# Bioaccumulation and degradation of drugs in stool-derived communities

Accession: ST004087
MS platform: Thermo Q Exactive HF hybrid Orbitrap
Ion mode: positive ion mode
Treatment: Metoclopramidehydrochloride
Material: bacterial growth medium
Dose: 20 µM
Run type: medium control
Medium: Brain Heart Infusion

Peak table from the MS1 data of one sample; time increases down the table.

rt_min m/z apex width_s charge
2.29 102.047 5.8e5 2 -
2.30 457.196 3.4e6 2 -
2.30 112.896 3.2e6 4 -
2.30 130.065 2.2e6 3 -
2.30 315.181 1.8e6 2 -
2.30 201.089 1.2e6 4 -
2.30 317.928 9.4e5 2 -
2.30 114.893 9.3e5 6 -
2.30 518.965 6.5e5 2 -
2.30 282.049 3.2e6 3 -
2.30 528.994 2.7e6 2 -
2.30 244.093 1.5e6 2 -
2.30 146.165 1.2e6 6 -
2.30 117.102 1.1e6 2 -
2.30 112.051 1.1e6 2 -
2.30 327.957 9.2e5 2 -
2.30 400.263 4.9e5 4 -
2.31 409.921 3.7e6 2 -
2.31 206.886 3.2e6 2 -
2.31 124.923 1.9e6 2 -
2.31 437.216 1.5e6 3 -
2.31 404.135 1.4e6 3 -
2.31 331.116 1.1e6 2 -
2.31 602.366 8.2e5 3 -
2.31 79.990 7.8e5 4 -
2.31 394.208 7.7e5 2 -
2.31 158.118 6.5e5 4 -
2.32 433.245 2.4e6 2 -
2.32 292.845 1.9e6 2 -
2.32 471.201 1.6e6 3 -
2.32 375.937 4.6e6 2 -
2.32 252.046 2.7e6 3 -
2.32 427.219 2.6e6 2 -
2.32 293.973 2.4e6 2 -
2.32 399.260 2.3e6 7 -
2.32 132.528 2.3e6 2 -
2.32 131.678 2.2e6 2 -
2.32 461.025 2.1e6 2 -
2.32 345.184 2.1e6 2 -
2.32 459.898 1.7e6 2 -
2.32 465.175 1.7e6 2 -
2.32 302.150 1.4e6 3 -
2.32 377.935 1.4e6 2 -
2.32 301.095 1.4e6 4 -
2.32 131.675 1.3e6 2 -
2.32 249.127 1.2e6 1 -
2.32 365.193 1.0e6 2 -
2.32 488.096 9.9e5 2 -
2.33 265.112 3.3e6 3 -
2.33 173.129 3.1e6 2 -
2.33 524.308 2.3e6 2 -
2.33 195.160 1.4e6 2 -
2.33 543.859 9.8e5 2 -
2.33 558.313 8.8e5 2 -
2.33 441.234 7.8e5 2 -
2.33 729.411 5.2e5 3 -
2.33 294.228 5.0e5 4 -
2.33 164.136 4.9e5 3 -
2.33 226.130 1.7e6 2 -
2.33 242.161 1.6e6 4 -
2.33 264.111 8.5e5 3 -
2.33 469.188 6.8e5 5 -
2.33 442.266 5.8e5 2 -
2.34 431.232 1.2e6 4 -
2.34 679.860 7.0e5 1 -
2.35 618.259 1.6e6 2 -
2.35 305.066 1.3e6 3 -
2.35 548.307 8.5e5 4 -
2.36 295.165 3.1e6 3 -
2.36 196.097 2.0e6 2 -
2.36 550.793 1.6e6 2 2
2.36 230.152 1.4e6 2 -
2.36 300.042 1.4e6 2 -
2.36 360.192 1.3e6 2 -
2.36 70.066 8.2e5 2 -
2.36 359.229 8.1e5 7 -
2.36 171.113 7.7e5 2 -
2.36 333.121 7.1e5 3 -
2.36 88.112 7.1e5 4 -
2.36 327.143 5.7e5 2 -
2.36 330.166 4.2e6 4 1
2.36 203.223 4.1e6 2 -
2.36 326.148 3.4e6 2 -
2.36 233.044 2.6e6 2 -
2.36 368.122 1.9e6 2 -
2.36 711.361 1.6e6 2 2
2.36 588.350 1.6e6 2 -
2.36 631.345 1.2e6 2 -
2.36 130.087 1.2e6 3 -
2.36 370.174 1.2e6 2 -
2.36 384.190 9.2e5 2 -
2.36 803.442 8.5e5 2 -
2.36 600.246 8.1e5 2 -
2.36 397.185 7.8e5 2 -
2.36 765.486 7.5e5 2 -
2.36 200.164 5.6e5 3 -
2.37 144.102 3.5e6 2 -
2.37 182.081 3.2e6 2 -
2.37 212.139 2.3e6 2 -
2.37 461.261 1.9e6 3 1
